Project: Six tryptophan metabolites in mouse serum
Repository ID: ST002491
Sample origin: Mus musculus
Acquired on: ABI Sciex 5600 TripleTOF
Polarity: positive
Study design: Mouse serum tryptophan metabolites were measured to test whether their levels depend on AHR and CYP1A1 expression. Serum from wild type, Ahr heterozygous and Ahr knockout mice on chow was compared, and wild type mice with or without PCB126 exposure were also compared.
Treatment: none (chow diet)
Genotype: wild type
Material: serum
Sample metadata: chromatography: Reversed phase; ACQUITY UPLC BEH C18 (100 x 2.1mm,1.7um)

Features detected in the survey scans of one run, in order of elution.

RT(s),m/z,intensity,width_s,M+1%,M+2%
176,127.039,2.4e2,18,-,-
176,145.954,6.9e1,21,-,-
179,392.286,2.1e2,28,-,-
179,190.933,1.6e2,31,-,-
179,278.572,1.5e2,41,-,-
179,249.187,1.1e2,21,-,-
179,114.091,7.7e1,39,-,-
179,187.087,6.3e1,41,-,-
179,110.960,5.7e1,26,-,-
181,279.092,1.9e2,8,-,-
181,116.071,1.1e2,28,-,-
181,145.929,7.6e1,52,-,-
184,311.076,2.0e2,21,-,-
184,332.096,1.9e2,21,-,-
184,372.103,1.4e2,21,-,-
187,69.070,1.3e3,8,-,-
187,53.013,4.1e2,13,-,-
187,308.090,4.1e2,18,-,-
187,189.044,3.3e2,8,-,-
187,164.920,2.9e2,16,-,-
187,256.979,2.4e2,13,-,-
187,382.078,2.4e2,16,-,-
187,413.268,1.8e2,16,-,-
187,371.315,8.5e1,36,-,-
187,159.113,6.5e1,39,-,-
187,136.061,4.8e1,18,-,-
189,169.019,4.3e2,13,-,-
189,363.070,1.6e2,21,-,-
189,165.053,1.6e2,10,-,-
189,149.023,1.2e2,28,-,-
189,56.965,6.5e1,26,-,-
192,283.127,2.7e2,13,-,-
194,185.080,9.2e2,16,-,-
194,149.060,2.9e2,8,-,-
194,167.069,2.5e2,18,-,-
194,121.064,2.5e2,10,-,-
194,123.044,1.7e2,21,-,-
197,157.096,5.6e2,16,-,-
197,102.091,2.2e2,8,-,-
197,182.961,6.4e1,62,-,-
197,139.963,5.2e1,23,-,-
200,137.059,8.9e2,13,-,-
200,231.084,7.3e2,13,-,-
200,155.070,7.2e2,8,14,-
200,195.122,7.0e2,10,-,-
200,173.079,2.6e2,18,-,-
200,114.091,1.5e2,13,-,-
202,279.134,1.2e3,8,-,-
202,156.965,7.4e1,21,-,-
205,199.094,5.0e2,13,-,-
205,270.889,1.3e2,21,-,-
205,177.948,9.9e1,23,-,-
205,84.959,6.9e1,23,-,-
205,69.011,5.3e1,16,-,-
205,134.080,4.8e1,23,-,-
207,199.058,3.3e2,10,-,-
207,236.942,1.1e2,88,-,-
207,195.912,9.1e1,23,-,-
207,60.044,5.6e1,23,-,-
210,221.092,6.8e2,8,-,-
210,197.078,4.0e2,8,-,-
210,173.128,3.4e2,16,-,-
210,165.053,2.3e2,10,-,-
210,203.092,2.2e2,13,-,-
210,450.192,2.1e2,10,-,-
210,82.996,1.2e2,41,-,-
210,332.092,9.2e1,21,-,-
210,128.970,8.1e1,23,-,-
210,56.155,6.2e1,36,-,-
210,83.996,5.6e1,36,-,-
210,98.961,4.3e1,23,-,-
212,101.059,8.7e2,10,-,-
212,111.044,5.9e2,13,-,-
212,129.054,3.0e2,13,-,-
212,142.938,1.7e2,41,-,-
212,239.086,1.4e2,21,-,-
212,382.837,7.9e1,23,-,-
218,130.064,1.2e3,10,-,-
218,147.063,5.6e2,10,-,-
218,160.075,3.9e2,10,-,-
218,91.054,2.4e2,18,-,-
218,61.008,5.6e1,34,-,-
220,206.047,2.8e2,13,-,-
220,195.063,1.2e2,31,-,-
220,77.344,1.2e2,23,-,-
220,191.939,6.1e1,21,-,-
223,194.118,6.1e2,16,-,-
223,79.021,3.6e2,16,-,-
223,193.920,3.6e2,16,-,-
223,139.074,2.6e2,28,-,-
223,249.184,2.3e2,21,-,-
225,322.139,3.8e2,18,-,-
228,234.948,1.9e2,8,-,-
228,392.288,1.3e2,23,-,-
228,72.081,1.3e2,10,-,-
228,142.938,1.1e2,23,-,-
228,185.116,1.0e2,16,-,-
228,195.914,1.0e2,18,-,-
228,255.060,9.8e1,21,-,-
228,310.112,9.7e1,26,-,-
